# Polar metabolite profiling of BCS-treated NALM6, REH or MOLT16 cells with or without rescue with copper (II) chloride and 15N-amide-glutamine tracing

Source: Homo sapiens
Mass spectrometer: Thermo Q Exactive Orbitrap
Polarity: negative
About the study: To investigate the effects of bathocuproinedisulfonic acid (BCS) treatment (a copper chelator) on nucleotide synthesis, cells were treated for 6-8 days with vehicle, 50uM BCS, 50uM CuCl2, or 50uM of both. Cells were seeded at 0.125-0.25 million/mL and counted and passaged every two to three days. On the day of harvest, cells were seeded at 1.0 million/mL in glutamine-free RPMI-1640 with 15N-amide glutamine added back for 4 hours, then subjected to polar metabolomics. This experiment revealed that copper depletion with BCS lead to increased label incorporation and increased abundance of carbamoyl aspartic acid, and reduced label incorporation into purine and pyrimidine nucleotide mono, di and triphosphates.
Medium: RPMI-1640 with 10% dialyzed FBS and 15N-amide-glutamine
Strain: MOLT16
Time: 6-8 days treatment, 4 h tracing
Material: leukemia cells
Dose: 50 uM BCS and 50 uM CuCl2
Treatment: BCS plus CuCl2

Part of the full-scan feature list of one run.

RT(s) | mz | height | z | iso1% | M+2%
1154 | 188.870 | 2.3e5 | - | - | -
1154 | 229.029 | 1.7e5 | - | - | -
1154 | 574.820 | 1.6e5 | - | - | -
1154 | 356.886 | 1.6e5 | - | - | -
1154 | 540.821 | 1.6e5 | - | - | -
1154 | 667.284 | 1.4e5 | - | - | -
1156 | 163.965 | 2.0e6 | - | - | -
1156 | 190.956 | 7.4e5 | - | - | -
1156 | 838.391 | 5.7e5 | - | - | -
1156 | 825.060 | 2.9e5 | - | - | -
1156 | 754.751 | 2.2e5 | - | - | -
1156 | 102.991 | 2.0e5 | - | - | -
1156 | 377.911 | 1.7e5 | - | - | -
1156 | 347.908 | 1.7e5 | - | - | -
1157 | 99.009 | 3.7e5 | - | - | -
1157 | 860.715 | 2.7e5 | - | - | -
1157 | 100.002 | 2.5e5 | - | - | -
1157 | 294.926 | 2.0e5 | - | - | -
1157 | 211.954 | 2.0e5 | - | - | -
1157 | 336.890 | 2.0e5 | - | - | -
1157 | 228.896 | 1.4e5 | - | - | -
1159 | 162.907 | 5.2e5 | - | - | -
1159 | 228.842 | 4.0e5 | - | - | -
1159 | 228.917 | 3.4e5 | - | - | -
1159 | 122.933 | 2.4e5 | - | - | -
1159 | 182.006 | 2.0e5 | - | - | -
1159 | 803.070 | 2.0e5 | - | - | -
1160 | 294.771 | 2.2e5 | - | - | -
1160 | 400.657 | 1.7e5 | - | - | -
1160 | 188.932 | 3.2e5 | - | - | -
1160 | 188.872 | 2.0e5 | - | - | -
1160 | 334.736 | 2.0e5 | - | - | -
1160 | 79.865 | 1.9e5 | - | - | -
1160 | 984.174 | 1.8e5 | - | - | -
1160 | 888.041 | 1.6e5 | - | - | -
1160 | 768.081 | 1.4e5 | - | - | -
1162 | 162.969 | 6.3e5 | - | - | -
1162 | 898.707 | 2.1e5 | - | - | -
1162 | 103.414 | 1.6e5 | - | - | -
1163 | 246.931 | 2.1e5 | - | - | -
1163 | 790.073 | 2.0e5 | - | - | -
1165 | 80.965 | 4.9e5 | - | - | -
1165 | 163.017 | 3.8e5 | - | - | -
1165 | 372.894 | 2.7e5 | - | - | -
1165 | 122.974 | 2.6e5 | - | - | -
1165 | 719.096 | 2.2e5 | - | - | -
1165 | 200.959 | 2.2e5 | - | - | -
1165 | 760.751 | 1.9e5 | - | - | -
1165 | 767.748 | 1.8e5 | - | - | -
1165 | 874.046 | 1.8e5 | - | - | -
1165 | 697.106 | 1.5e5 | - | - | -
1166 | 229.023 | 2.5e5 | - | - | -
1166 | 909.035 | 1.7e5 | - | - | -
1166 | 979.676 | 1.4e5 | - | - | -
1167 | 226.019 | 3.4e5 | - | - | -
1167 | 188.949 | 2.3e5 | - | - | -
1167 | 228.838 | 1.7e5 | - | - | -
1172 | 979.343 | 2.3e5 | - | - | -
1172 | 124.003 | 2.2e5 | - | - | -
1172 | 845.725 | 1.7e5 | - | - | -
1172 | 838.725 | 1.7e5 | - | - | -
1172 | 825.395 | 1.5e5 | - | - | -
1175 | 878.708 | 2.1e5 | - | - | -
1178 | 99.009 | 3.3e5 | - | - | -
1178 | 852.711 | 2.6e5 | - | - | -
1178 | 843.381 | 1.8e5 | - | - | -
1178 | 830.051 | 1.7e5 | - | - | -
1179 | 799.727 | 2.7e5 | 1 | 30 | -
1179 | 885.695 | 2.1e5 | 1 | 30 | -
1179 | 905.692 | 1.7e5 | - | - | -
1179 | 737.417 | 1.4e5 | - | - | -
1179 | 900.693 | 1.4e5 | - | - | -
1180 | 693.763 | 3.5e5 | - | - | -
1181 | 673.767 | 3.9e5 | 1 | 24 | -
1181 | 640.781 | 3.8e5 | 1 | 19 | -
1181 | 726.749 | 3.4e5 | 1 | 24 | -
1181 | 620.785 | 3.4e5 | 1 | 18 | -
1181 | 779.731 | 3.2e5 | - | - | -
1181 | 746.746 | 3.1e5 | - | - | -
1181 | 832.713 | 2.3e5 | 1 | 26 | -
1181 | 567.802 | 2.3e5 | 1 | 22 | -
1182 | 408.856 | 7.6e5 | 1 | 12 | -
1182 | 355.873 | 5.9e5 | 1 | 9 | -
1182 | 840.700 | 4.9e5 | 1 | 15 | 13
1182 | 946.665 | 3.5e5 | 1 | 18 | 15
1182 | 562.800 | 3.0e5 | - | - | -
1182 | 587.799 | 2.4e5 | - | - | -
1182 | 701.750 | 2.1e5 | - | - | -
1182 | 787.718 | 1.5e5 | - | - | -
1182 | 807.715 | 1.4e5 | - | - | -
1183 | 375.870 | 5.7e5 | 1 | 11 | -
1184 | 628.772 | 5.3e5 | 1 | 16 | 5
1184 | 734.736 | 3.8e5 | - | - | -
1184 | 681.754 | 2.7e5 | 1 | 17 | -
1184 | 648.768 | 2.4e5 | 1 | 21 | -
1184 | 595.786 | 1.8e5 | 1 | 25 | -
1184 | 754.731 | 1.7e5 | - | - | -
1184 | 575.790 | 1.6e5 | 1 | 11 | -
1184 | 709.737 | 1.5e5 | - | - | -
1185 | 416.843 | 1.7e6 | 1 | 6 | 6
1185 | 456.835 | 8.1e5 | 1 | 6 | -
1185 | 522.807 | 5.2e5 | 1 | 8 | 8
1185 | 856.674 | 3.1e5 | - | - | -
1185 | 750.710 | 2.6e5 | - | - | -
1185 | 363.861 | 2.5e5 | 1 | 24 | -
1185 | 962.639 | 2.0e5 | - | - | -
1185 | 689.741 | 1.9e5 | 1 | 27 | -
1185 | 636.759 | 1.7e5 | 1 | 27 | -
1185 | 603.773 | 1.6e5 | 1 | 33 | -
1185 | 656.755 | 1.5e5 | 1 | 32 | -
1185 | 664.742 | 1.5e5 | 1 | 30 | -
1185 | 583.777 | 1.4e5 | 1 | 20 | -
1186 | 310.878 | 1.8e6 | 1 | 4 | 6
1186 | 350.871 | 1.5e6 | 1 | 5 | 6
1186 | 644.746 | 3.3e5 | 1 | 17 | 11
1186 | 383.857 | 2.1e5 | 1 | 22 | -
1187 | 872.649 | 2.0e5 | - | - | -
1187 | 246.905 | 1.7e5 | - | - | -
1187 | 697.728 | 1.5e5 | 1 | 28 | -
1187 | 611.760 | 1.4e5 | 1 | 32 | -
1188 | 538.781 | 3.9e5 | 1 | 7 | -
1188 | 578.774 | 2.2e5 | - | - | -
1188 | 472.809 | 5.9e5 | 1 | 5 | 12
1188 | 424.830 | 3.1e5 | 1 | 23 | -
1188 | 766.684 | 1.6e5 | - | - | -
1189 | 432.817 | 1.0e6 | 1 | 8 | 13
1189 | 660.720 | 2.2e5 | 1 | 28 | 26
1189 | 371.847 | 1.5e5 | - | - | -
1190 | 554.755 | 3.2e5 | - | - | -
1191 | 594.748 | 1.7e5 | - | - | -
1193 | 676.693 | 1.7e5 | - | - | -
1193 | 440.804 | 1.5e5 | 1 | 44 | -
